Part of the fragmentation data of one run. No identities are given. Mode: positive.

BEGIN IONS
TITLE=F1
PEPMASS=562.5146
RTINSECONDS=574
262.2495 2
264.2629 2
305.1958 2
322.2325 2
494.2213 6
494.2841 30
495.2814 8
496.3013 2
560.4888 13
562.5121 100
END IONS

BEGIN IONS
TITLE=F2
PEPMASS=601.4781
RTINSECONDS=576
319.2213 45
320.2233 9
321.2315 4
327.2248 3
331.2219 2
333.2382 35
334.2430 3
335.2487 2
599.4595 5
601.4770 100
END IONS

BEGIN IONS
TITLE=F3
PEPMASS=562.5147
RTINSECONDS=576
142.9358 3
262.2480 2
264.2652 2
322.2139 3
494.2247 5
494.2788 23
495.2827 8
496.2871 2
560.4961 10
562.5134 100
END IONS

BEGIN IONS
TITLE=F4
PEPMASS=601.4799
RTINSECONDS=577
135.0049 4
319.2238 63
320.2325 16
321.2341 4
331.2243 4
333.2369 29
334.2455 11
544.2717 4
599.4786 6
601.4818 100
END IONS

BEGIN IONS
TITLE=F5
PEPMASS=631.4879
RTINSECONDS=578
264.2679 7
494.2814 39
495.2719 9
560.5131 8
562.5172 100
563.5230 30
564.5296 9
629.4135 11
629.4780 34
631.4899 95
END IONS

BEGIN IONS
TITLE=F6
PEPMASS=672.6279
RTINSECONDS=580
249.1420 11
323.1948 10
327.2270 13
351.2507 18
378.2922 14
389.2682 12
391.2785 18
392.2816 10
394.3373 18
672.6193 100
END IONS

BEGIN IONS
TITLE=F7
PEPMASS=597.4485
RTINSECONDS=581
301.2106 100
302.2135 16
319.2228 7
341.2060 54
342.2036 7
END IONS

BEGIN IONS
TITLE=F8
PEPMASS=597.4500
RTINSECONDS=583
158.9656 7
301.2104 100
302.2099 24
312.3156 6
319.2191 5
341.1619 10
341.1996 42
342.2076 10
342.2354 7
528.2725 7
END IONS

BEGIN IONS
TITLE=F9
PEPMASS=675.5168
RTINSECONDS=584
329.2116 15
351.2488 19
379.2809 15
393.2598 29
643.5009 15
672.5428 19
672.6310 56
673.5316 65
673.6288 40
675.5189 100
END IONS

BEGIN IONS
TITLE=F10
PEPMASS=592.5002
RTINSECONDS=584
333.2419 100
334.2442 33
335.2531 11
589.4803 95
590.4862 80
592.4945 12
END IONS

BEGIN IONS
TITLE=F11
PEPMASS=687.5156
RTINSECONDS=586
277.1394 77
278.1389 11
305.1700 100
306.1733 26
494.2756 9
616.4813 8
617.4737 14
617.5139 30
618.5097 11
685.4474 7
END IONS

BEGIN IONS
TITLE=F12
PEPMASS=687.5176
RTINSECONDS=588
233.1533 18
277.1412 99
291.1570 16
305.1707 100
306.1763 19
319.1828 19
616.5006 16
617.5109 44
618.5128 20
685.4365 71
END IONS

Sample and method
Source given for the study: animalia
Mass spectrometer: maXis
Preparation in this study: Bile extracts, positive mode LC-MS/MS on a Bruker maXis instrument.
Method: positive mode LC-MS/MS, maXis
Material: bile
Data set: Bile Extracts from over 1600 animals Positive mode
